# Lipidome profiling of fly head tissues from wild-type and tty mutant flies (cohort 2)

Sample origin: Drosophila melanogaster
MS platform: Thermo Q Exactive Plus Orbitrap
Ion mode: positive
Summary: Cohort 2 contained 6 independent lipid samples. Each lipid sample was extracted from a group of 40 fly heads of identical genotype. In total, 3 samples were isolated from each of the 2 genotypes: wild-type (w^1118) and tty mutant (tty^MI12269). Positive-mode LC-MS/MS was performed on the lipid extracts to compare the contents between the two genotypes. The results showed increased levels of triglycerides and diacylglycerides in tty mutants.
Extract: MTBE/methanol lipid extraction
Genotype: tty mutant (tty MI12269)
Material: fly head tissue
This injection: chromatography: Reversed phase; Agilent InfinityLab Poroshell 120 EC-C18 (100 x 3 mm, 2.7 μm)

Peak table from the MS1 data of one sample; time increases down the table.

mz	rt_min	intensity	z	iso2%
381.231	11.59	7.0e5	1	-
351.286	11.59	4.9e5	-	-
506.418	11.59	2.9e5	1	-
593.402	11.59	2.9e5	1	-
321.240	11.59	2.9e5	-	-
625.446	11.59	2.4e5	1	-
311.294	11.59	2.3e5	1	-
353.302	11.59	1.7e5	-	-
441.288	11.59	1.5e5	1	-
466.534	11.59	1.4e5	1	-
371.234	11.59	1.4e5	-	-
794.554	11.60	2.8e5	1	-
419.185	11.61	3.2e5	-	-
588.446	11.61	3.1e5	-	-
817.069	11.61	2.4e5	1	-
356.279	11.62	9.4e5	-	-
301.141	11.62	6.1e5	-	-
447.293	11.62	4.6e5	-	-
825.447	11.62	2.8e5	-	-
713.467	11.62	2.8e5	-	-
453.333	11.62	2.0e5	1	-
425.203	11.62	1.8e5	1	-
404.216	11.62	1.7e5	-	-
469.238	11.62	1.6e5	1	-
397.240	11.62	1.4e5	-	-
331.203	11.63	2.9e5	-	-
795.056	11.63	2.5e5	-	-
434.383	11.63	1.4e5	-	-
316.232	11.64	1.3e6	1	-
374.281	11.64	1.5e5	1	-
357.282	11.64	2.2e5	-	-
441.354	11.64	2.1e5	-	-
312.281	11.64	1.5e5	-	-
545.398	11.66	2.3e5	1	-
336.326	11.67	1.3e6	1	-
803.466	11.67	8.1e5	-	-
510.451	11.67	7.1e5	-	-
540.340	11.67	6.5e5	1	-
567.380	11.67	4.9e5	1	-
772.541	11.67	3.0e5	2	-
